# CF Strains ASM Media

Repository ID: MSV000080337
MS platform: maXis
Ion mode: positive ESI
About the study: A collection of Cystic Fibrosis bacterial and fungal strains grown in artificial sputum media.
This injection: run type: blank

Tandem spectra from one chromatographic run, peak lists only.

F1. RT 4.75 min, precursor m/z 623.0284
strong (>30%): 623.027 540.009 558.019 477.990 393.974 475.992 287.949
medium (5-30%): 455.961 351.957 329.939 129.107 127.994 147.010 533.815 226.943 227.989 331.949 285.068

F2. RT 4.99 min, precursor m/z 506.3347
strong (>30%): 506.341 339.232 328.676 363.201 327.056 386.791
medium (5-30%): 465.283 208.130 312.845 333.977 304.922 248.968 358.820 433.064 294.007 292.037 201.057 241.924

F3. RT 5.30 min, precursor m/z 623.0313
strong (>30%): 540.002 623.031 558.015 477.985 351.951
medium (5-30%): 455.986 415.968 416.972 365.851 246.916 303.054 188.967 227.926 356.951 398.962 309.952 373.967 311.943

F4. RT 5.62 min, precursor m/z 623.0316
strong (>30%): 621.417 540.003 623.028 477.989 393.978
medium (5-30%): 413.970 541.009 558.016 475.986 331.955 333.959 146.002 478.971 470.685 110.073 311.957 415.974 186.960

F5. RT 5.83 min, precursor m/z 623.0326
strong (>30%): 623.030 540.001 477.992 393.972 331.950 248.981 164.930 455.975 558.018
medium (5-30%): 400.249 456.986 351.020 620.406 511.719 289.973 309.961 351.963 511.948

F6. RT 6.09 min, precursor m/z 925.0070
strong (>30%): 922.010
medium (5-30%): 923.011 239.018 898.611 252.204 106.881 519.283
weak (<5%): 919.473 425.983 273.153 800.986 259.011 347.090 831.419 443.254 563.000 922.414 923.126

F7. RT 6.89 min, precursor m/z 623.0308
strong (>30%): 540.005 623.026 558.019 250.911 477.986 246.929 351.950 105.989 186.963 448.291 540.075 621.418 311.957 458.986 249.192 124.009 516.316
medium (5-30%): 415.294

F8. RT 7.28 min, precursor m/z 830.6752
strong (>30%): 184.075
medium (5-30%): 185.074 125.058 265.145 509.685 647.581 543.704 87.053 182.971 500.713 577.512 128.073 570.383 176.923 265.268 477.955 546.228 689.645

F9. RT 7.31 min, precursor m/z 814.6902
strong (>30%): 184.074
medium (5-30%): 185.078 685.008 274.130 144.075 352.422 146.988 125.000 104.110 561.172 721.008 460.255 621.731 697.147 124.040 633.574 184.112 447.975

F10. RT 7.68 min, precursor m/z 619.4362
strong (>30%): 619.436 540.001 477.986 393.967 415.972 455.983 558.022 413.986 475.981 262.008 354.938 329.964
medium (5-30%): 287.945 269.979 358.948 382.970 112.110 184.080

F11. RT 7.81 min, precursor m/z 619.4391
strong (>30%): 619.443 558.016 329.959 245.933 393.967 540.007 324.194 168.001 560.028 613.166
medium (5-30%): 541.022 86.110 213.981 499.072 425.987 294.936 413.974 455.998

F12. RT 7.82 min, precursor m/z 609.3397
strong (>30%): 609.341
medium (5-30%): 109.103 437.261 605.770 313.046 515.164 298.102 207.102 210.916 606.455 422.789 591.360 431.849 288.137 607.327 276.951 432.891 396.219

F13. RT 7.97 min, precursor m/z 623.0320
strong (>30%): 623.028 540.008 264.304 477.989 475.990 558.005 335.301 170.980 336.945 295.271 560.038 619.448 125.063 135.007 333.099 460.247
medium (5-30%): 194.097 558.125

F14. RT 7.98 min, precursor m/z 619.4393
strong (>30%): 540.003 619.441 558.017 352.825 455.986 304.066 412.128 351.967 413.456 146.009 244.004 415.865 78.009 330.022 520.004 306.107 311.978 584.916

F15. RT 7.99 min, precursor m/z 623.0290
strong (>30%): 539.999 623.030 475.976 455.974 621.419 291.946 415.979 298.950 337.171 170.969 311.957 269.137 147.995 311.259 448.990 479.994 495.522
medium (5-30%): 477.029

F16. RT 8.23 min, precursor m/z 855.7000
strong (>30%): 184.074
medium (5-30%): 87.101 855.706 185.073 86.095 458.973 519.328 433.172 436.991 696.443 796.615 317.249 604.519 759.501 205.082 428.773 478.328 560.353

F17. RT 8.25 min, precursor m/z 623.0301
strong (>30%): 623.032 477.990 540.004 455.992 619.431 558.050 184.129 542.018 558.006 218.248 290.003 266.882 621.407 393.982 312.867
medium (5-30%): 348.956 292.922 351.955

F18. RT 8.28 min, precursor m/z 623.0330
strong (>30%): 623.030 540.008 541.005 184.974 337.200 175.035 349.989 520.015 495.213 248.979
medium (5-30%): 475.992 459.254 247.998 544.246 455.992 142.948 291.227 212.971

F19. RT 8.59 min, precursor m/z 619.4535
strong (>30%): 540.011 117.091 612.571 135.005 380.318 175.135 233.174 257.172 360.925 354.968 462.211 180.890 541.005 311.259 619.445 151.153 352.911 433.131

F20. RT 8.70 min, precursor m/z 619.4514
strong (>30%): 175.138 441.704 150.121 617.395 411.321 395.013 371.155 503.301 118.102 363.209 196.885 349.053 540.000 128.954 599.315 204.127 349.294 580.995

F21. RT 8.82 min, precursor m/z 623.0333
strong (>30%): 540.007 477.985 623.031 413.973 476.014 239.076 191.954 353.837 407.797 353.946 188.011 558.027 560.024 224.893 463.258 115.080 135.007 415.979

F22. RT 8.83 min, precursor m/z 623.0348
strong (>30%): 623.034 311.950 540.004 475.994 289.936 558.014 373.964 621.416 270.970 414.982 620.399 490.416 248.972 371.961 375.961 413.980 258.829 396.026

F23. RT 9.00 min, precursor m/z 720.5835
strong (>30%): 184.075
medium (5-30%): 577.511 564.581 241.943 399.280 532.920 720.581 282.280 509.150 137.131 480.308 699.568 353.314 605.549 565.933 169.191 489.276 195.170

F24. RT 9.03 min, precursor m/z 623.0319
strong (>30%): 540.006 623.033 477.986 354.945 558.013 621.426 457.972 399.196 284.847
medium (5-30%): 458.002 286.941 290.925 381.299 329.961 491.327 540.999 184.075 288.988

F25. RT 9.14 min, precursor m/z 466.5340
strong (>30%): 466.535
medium (5-30%): 452.113 85.100 448.540 242.288 214.254 350.097 128.068 462.733 184.074 270.990 239.144 399.793 224.214
weak (<5%): 275.211 448.245 335.189 462.831

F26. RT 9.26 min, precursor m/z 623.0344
strong (>30%): 540.000 477.986 623.032 415.972 313.275 215.126 455.983 274.937 309.945 245.945 394.050 475.990 558.003 206.974 414.955 300.802 621.240 422.319

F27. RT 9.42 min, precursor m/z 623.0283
strong (>30%): 623.034 540.005 353.960 558.015 459.258 331.951
medium (5-30%): 209.993 621.417 140.070 415.980 475.992 247.997 308.931 367.137 482.214 87.043 264.177 395.949

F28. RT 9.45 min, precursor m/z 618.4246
strong (>30%): 615.573 233.173 175.135 616.573 117.091 377.261 117.115 558.961 603.410 609.731 390.259 459.301 212.116 478.985 364.806 209.188 238.152 444.721

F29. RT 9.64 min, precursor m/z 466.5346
strong (>30%): 466.534
medium (5-30%): 242.284 423.308 85.100
weak (<5%): 403.194 195.009 252.927 271.337 158.962 254.251 239.113 464.380 217.116 244.952 184.072 213.014 453.487 243.287

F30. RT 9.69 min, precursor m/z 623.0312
strong (>30%): 540.000 477.994 623.033 393.973 621.413 619.361
medium (5-30%): 125.993 512.088 99.079 310.912 115.076 558.029 287.949 456.765 236.899 271.163 312.003 476.004

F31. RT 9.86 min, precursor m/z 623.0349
strong (>30%): 623.029 475.995 393.973 540.008 477.986 415.975 540.066 242.287 167.077 242.928
medium (5-30%): 334.977 155.106 232.923 353.961 287.959 309.165 266.989 409.988

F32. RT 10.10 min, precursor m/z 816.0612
strong (>30%): 184.074
medium (5-30%): 186.124 816.073 118.097 117.094 813.693 175.135 64.890 145.112 677.454 215.146 185.078 635.913 157.120 427.215 633.583 86.099 145.055

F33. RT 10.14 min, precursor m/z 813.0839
strong (>30%): 184.074 186.125 117.092
medium (5-30%): 175.134 233.172 810.608 291.221 809.642 244.174 215.146 234.181 794.408 299.735 466.276 97.066 255.152 809.466 108.087

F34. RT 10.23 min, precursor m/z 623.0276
strong (>30%): 540.000 623.035 621.421 620.400 331.953 394.753 475.993 289.181 335.927 281.305 283.306 118.089 204.061 282.320 427.067 413.996 415.971 351.896

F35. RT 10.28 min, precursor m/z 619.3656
strong (>30%): 619.366 540.000 264.268 176.997 243.297
medium (5-30%): 102.056 477.991 416.016 206.908 250.974 496.993 105.987 266.990 493.984 393.980 455.395 495.567 536.322

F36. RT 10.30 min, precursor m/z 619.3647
strong (>30%): 619.374 539.999 573.361 558.023 455.987
medium (5-30%): 616.579 310.320 285.300 87.103 595.070 243.855 327.345 373.987 283.277 551.136 477.991 617.512 592.280

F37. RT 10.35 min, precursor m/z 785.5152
strong (>30%): 184.074 229.144 785.525 87.045
medium (5-30%): 785.517 200.122 689.638 203.128 258.163 288.185 349.268 88.052 284.911 782.576 216.926 313.205 781.604 475.307

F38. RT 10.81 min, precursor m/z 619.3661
strong (>30%): 619.366 540.003
medium (5-30%): 477.991 558.018 616.583 275.042 475.991 394.953 230.919 119.082 166.110 453.000 496.982 242.286 176.064 495.565 351.336 413.981

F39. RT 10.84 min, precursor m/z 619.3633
strong (>30%): 619.364
medium (5-30%): 130.053 617.406 393.968 559.518 264.271 503.331 288.113 600.434 231.061 358.869 540.005 144.077 617.490 156.139 268.814 245.935 574.362

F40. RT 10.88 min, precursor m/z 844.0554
strong (>30%): 844.055 200.119 87.046 203.128 145.087 258.166 229.143 842.067
medium (5-30%): 261.170 841.090 255.167 156.100 432.792 206.142 259.161 331.222 310.225 88.054

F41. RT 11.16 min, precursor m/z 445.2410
strong (>30%): 445.240
medium (5-30%): 341.193 399.235 400.244 249.051 387.198 282.313 175.032 82.944 184.895 443.299 135.000 263.067 384.118 354.238 372.278 397.265 190.050

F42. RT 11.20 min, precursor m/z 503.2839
strong (>30%): 503.281 457.279
medium (5-30%): 399.231 458.283 278.303 280.266 269.297 478.832 353.235 501.342 216.955 243.135 388.184 411.274 264.171 216.928 459.343 90.980

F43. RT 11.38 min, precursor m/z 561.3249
strong (>30%): 559.514 561.325 559.380
medium (5-30%): 259.917 80.951 206.891 558.599 424.336 477.064 282.279 317.161 377.184 330.842 318.007 299.305 515.318 284.297 372.385

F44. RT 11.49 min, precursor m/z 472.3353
strong (>30%): 425.298 411.200 181.061 162.052 167.080 82.950 176.083 427.289 472.335 469.406 248.991 469.298 470.341 176.062 469.371 382.916 470.565 425.212

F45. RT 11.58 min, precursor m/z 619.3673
strong (>30%): 619.367
medium (5-30%): 616.597 366.962 573.368 404.808 393.979 573.358 574.399 255.942 503.318 216.829 443.041 585.305 241.223 383.172 249.930 617.555 351.951

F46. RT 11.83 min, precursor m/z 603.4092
strong (>30%): 603.411
medium (5-30%): 601.382 125.070 389.247 601.566 383.138 476.331 581.053 601.460 175.130 218.924 542.560 196.866 130.165 600.144 245.083 569.235 601.522

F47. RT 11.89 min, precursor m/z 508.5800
strong (>30%): 508.579
medium (5-30%): 256.267 258.275 136.044 270.318 493.557 162.049 135.005 182.897 97.029 240.915 281.245 234.226 283.259 257.031 271.317 142.936 401.328

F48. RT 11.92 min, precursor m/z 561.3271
strong (>30%): 561.325 559.377 559.515
medium (5-30%): 310.323 515.328 206.894 185.006 443.267 399.208 234.132 519.165 135.003 447.357 469.293 282.290 534.537 236.988 457.271

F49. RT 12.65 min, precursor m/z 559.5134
strong (>30%): 559.518
medium (5-30%): 273.143 163.004 216.923 557.771 226.950 516.328 515.320 284.263 437.189 531.942 202.856 205.104 214.118 276.967 515.249 227.959 518.938

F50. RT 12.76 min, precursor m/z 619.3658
strong (>30%): 619.365
medium (5-30%): 539.994 290.256 109.103 615.575 158.966 176.064 215.787 117.959 140.975 219.064 226.959 96.923 288.950 616.578 615.637 322.160 352.809

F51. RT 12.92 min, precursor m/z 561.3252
strong (>30%): 559.379 561.327 559.517
medium (5-30%): 94.916 90.982 483.826 284.299 219.121 516.304 203.072 335.145 269.999 281.299 520.589 559.600 189.128 515.335 559.453

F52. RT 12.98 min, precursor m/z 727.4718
strong (>30%): 685.434 686.442
medium (5-30%): 687.440 472.883 725.852 87.044 254.989 725.503 712.976 616.503 140.063 203.123 203.148 216.920 338.709 369.980 725.691 567.301

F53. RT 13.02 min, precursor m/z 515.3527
strong (>30%): 515.354 469.342
medium (5-30%): 511.975 513.497 176.067 205.014 513.543 237.141 249.305 256.264 208.946 107.967 184.893 242.859 262.951 235.903 285.811 509.365

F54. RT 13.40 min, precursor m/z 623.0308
strong (>30%): 623.032 477.984 540.004 415.972 558.027
medium (5-30%): 559.022 115.986 484.302 294.936 413.873 351.960 455.989 493.731 272.933 479.002 248.884 353.949 230.889

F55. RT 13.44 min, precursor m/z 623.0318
strong (>30%): 623.027 540.006
medium (5-30%): 477.989 558.012 457.980 455.992 480.800 266.015 487.755 427.658 309.957 351.962 535.359 565.479 412.789 517.671 475.992 514.271

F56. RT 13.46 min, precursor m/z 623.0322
strong (>30%): 540.012 623.035 475.988 331.001 477.985 391.988 513.758 393.976 321.056 465.824
medium (5-30%): 227.989 311.100 350.364 406.934 495.685 243.138 457.993 290.943
